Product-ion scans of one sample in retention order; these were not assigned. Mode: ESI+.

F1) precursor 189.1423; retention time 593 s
134.097 <23.8> 145.971 <2.5> 148.114 <26.2> 149.122 <23.4> 171.092 <29.1> 173.084 <22.5> 175.135 <11.1> 189.140 <100.0>

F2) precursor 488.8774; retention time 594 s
90.978 <71.5> 158.971 <62.0> 190.950 <43.0> 216.921 <100.0> 226.955 <54.4> 297.292 <36.7> 298.911 <44.9> 352.953 <39.9> 434.899 <36.1> 486.379 <51.3>

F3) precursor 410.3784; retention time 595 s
83.088 <7.7> 109.100 <9.1> 209.187 <7.4> 333.318 <12.8> 348.331 <14.9> 349.327 <7.7> 367.372 <10.8> 376.320 <26.8> 393.362 <7.0> 410.377 <100.0>

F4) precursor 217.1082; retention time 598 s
147.939 <8.6> 158.967 <8.9> 171.980 <6.5> 176.975 <3.1> 176.993 <11.2> 187.922 <4.8> 193.122 <6.6> 194.938 <11.5> 194.963 <6.8> 217.105 <100.0>

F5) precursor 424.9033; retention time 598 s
144.979 <18.0> 204.907 <16.6> 214.917 <18.2> 220.937 <23.5> 250.932 <17.4> 288.922 <100.0> 362.887 <20.2> 380.889 <22.9> 381.344 <19.1> 423.186 <25.4>

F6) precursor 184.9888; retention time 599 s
99.967 <61.4> 114.958 <39.0> 117.980 <40.3> 125.985 <100.0> 127.977 <26.6> 143.959 <87.0> 143.998 <96.8> 161.969 <86.0> 162.009 <29.2> 180.015 <32.5>

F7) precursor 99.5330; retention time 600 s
78.892 <24.7> 79.017 <93.0> 80.943 <33.5> 87.005 <36.1> 88.006 <39.6> 88.024 <100.0> 89.002 <17.7> 97.010 <56.6> 97.031 <23.4> 98.010 <18.7>

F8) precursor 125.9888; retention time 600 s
83.930 <7.5> 83.974 <9.2> 84.959 <100.0> 85.944 <8.3> 102.972 <14.2> 108.965 <8.1> 116.974 <9.4> 117.962 <9.7> 120.977 <6.1> 125.988 <32.5>

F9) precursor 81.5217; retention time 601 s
78.998 <7.0> 79.018 <100.0>

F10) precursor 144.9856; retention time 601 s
80.988 <8.9> 84.960 <19.7> 103.958 <31.3> 104.010 <20.3> 121.966 <95.6> 123.008 <8.9> 125.987 <21.2> 128.015 <9.7> 131.963 <62.2> 144.983 <100.0>

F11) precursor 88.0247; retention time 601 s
77.995 <100.0> 82.994 <91.5> 88.022 <78.0>

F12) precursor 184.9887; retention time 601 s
99.968 <46.9> 114.971 <45.9> 116.968 <48.5> 125.986 <89.8> 127.975 <47.5> 143.960 <100.0> 143.995 <81.6> 145.955 <66.8> 160.973 <76.5> 161.969 <78.6>

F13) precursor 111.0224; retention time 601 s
87.005 <68.7> 88.025 <48.0> 90.009 <16.3> 91.008 <20.2> 96.010 <56.4> 97.012 <26.5> 97.028 <22.1> 99.014 <100.0> 100.013 <22.0> 100.035 <15.2>

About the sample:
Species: Homo sapiens
Mass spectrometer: maXis
Study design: Molecular traces left on hands and phones were sampled from volunteers, repeated 4 months after a first collection. The study asks how stable personal skin and lifestyle chemistry is on hands and phones over time.
Sample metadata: method: maXis Impact, ESI positive; extract: ethanol-water (1:1); material: phone surface swab; time: 4 months after first collection (Time2)
Data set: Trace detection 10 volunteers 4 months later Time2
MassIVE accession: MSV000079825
